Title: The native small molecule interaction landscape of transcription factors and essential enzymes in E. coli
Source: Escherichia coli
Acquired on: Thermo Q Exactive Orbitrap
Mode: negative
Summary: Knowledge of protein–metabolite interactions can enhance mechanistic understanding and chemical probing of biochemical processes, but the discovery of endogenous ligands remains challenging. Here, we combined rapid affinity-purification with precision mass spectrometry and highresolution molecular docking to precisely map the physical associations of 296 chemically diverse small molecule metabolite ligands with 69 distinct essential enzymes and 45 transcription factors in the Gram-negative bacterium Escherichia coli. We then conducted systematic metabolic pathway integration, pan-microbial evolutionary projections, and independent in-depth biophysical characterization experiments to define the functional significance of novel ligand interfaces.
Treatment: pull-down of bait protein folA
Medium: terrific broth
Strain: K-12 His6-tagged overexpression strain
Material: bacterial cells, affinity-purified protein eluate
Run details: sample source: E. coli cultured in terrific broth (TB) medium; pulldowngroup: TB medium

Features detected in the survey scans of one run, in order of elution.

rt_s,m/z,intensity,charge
289,1281.974,1.5e4,-
290,325.165,1.6e4,-
290,293.175,1.4e4,-
291,285.207,3.2e4,-
291,302.985,2.4e4,-
291,150.956,2.1e4,-
291,195.138,1.9e4,-
292,232.924,1.0e5,-
292,173.956,1.0e5,-
292,138.018,4.0e4,-
292,196.061,4.0e4,-
292,194.939,3.8e4,-
292,186.981,2.3e4,-
292,303.144,2.1e4,-
292,287.150,1.9e4,-
292,169.069,1.6e4,-
295,186.084,1.5e4,-
296,144.054,1.7e4,-
296,269.077,1.6e4,-
296,249.098,1.6e4,-
298,153.966,2.4e4,-
298,201.149,2.3e4,-
298,109.039,2.2e4,-
298,359.171,1.9e4,-
298,223.097,1.7e4,-
299,331.176,2.9e4,-
299,309.170,1.8e4,-
299,257.239,1.7e4,-
301,158.992,2.3e4,-
301,134.864,2.1e4,-
301,259.154,2.0e4,-
301,242.147,1.9e4,-
301,211.060,1.6e4,-
303,235.118,1.8e4,-
303,271.155,1.6e4,-
303,311.150,1.4e4,-
304,166.992,2.3e4,-
304,123.080,2.0e4,-
304,1381.968,1.9e4,-
304,127.014,1.8e4,-
304,269.176,1.6e4,-
304,207.102,1.6e4,-
305,401.327,2.7e4,-
305,219.050,1.8e4,-
306,294.831,4.7e4,-
306,176.935,4.6e4,-
306,196.894,2.8e4,-
306,297.170,2.1e4,-
306,144.990,1.4e4,-
308,155.030,4.0e4,-
308,290.893,3.6e4,-
308,271.191,2.7e4,-
308,368.870,2.2e4,-
308,233.066,1.7e4,-
308,343.139,1.6e4,-
309,217.853,9.7e4,-
309,350.860,8.8e4,1
309,196.909,6.6e4,-
309,214.858,4.5e4,-
309,118.997,3.5e4,-
309,207.050,3.2e4,-
309,218.851,2.9e4,-
309,313.931,2.5e4,-
309,177.055,2.1e4,-
309,343.176,2.0e4,-
309,341.160,1.9e4,-
309,221.066,1.8e4,-
309,317.124,1.6e4,-
310,155.946,4.8e4,-
310,178.843,4.5e4,-
310,270.903,4.4e4,-
310,197.902,2.5e4,-
310,315.181,2.4e4,-
310,201.039,1.9e4,-
310,305.124,1.8e4,-
310,169.069,1.8e4,-
310,209.118,1.7e4,-
310,250.144,1.6e4,-
312,256.846,5.1e4,-
312,112.039,5.1e4,-
312,156.943,3.5e4,-
312,340.794,2.4e4,-
312,131.053,2.0e4,-
312,330.308,1.7e4,-
312,167.107,1.7e4,-
313,149.063,3.0e4,-
313,325.165,2.0e4,-
313,299.113,1.7e4,-
313,137.096,1.6e4,-
314,134.067,2.4e4,-
314,144.102,2.0e4,-
314,338.795,1.8e4,-
314,210.040,1.6e4,-
314,162.913,1.6e4,-
315,270.888,4.0e4,-
315,337.796,2.0e4,-
315,206.897,1.9e4,-
315,341.287,1.5e4,-
318,278.828,2.3e4,-
318,297.170,2.1e4,-
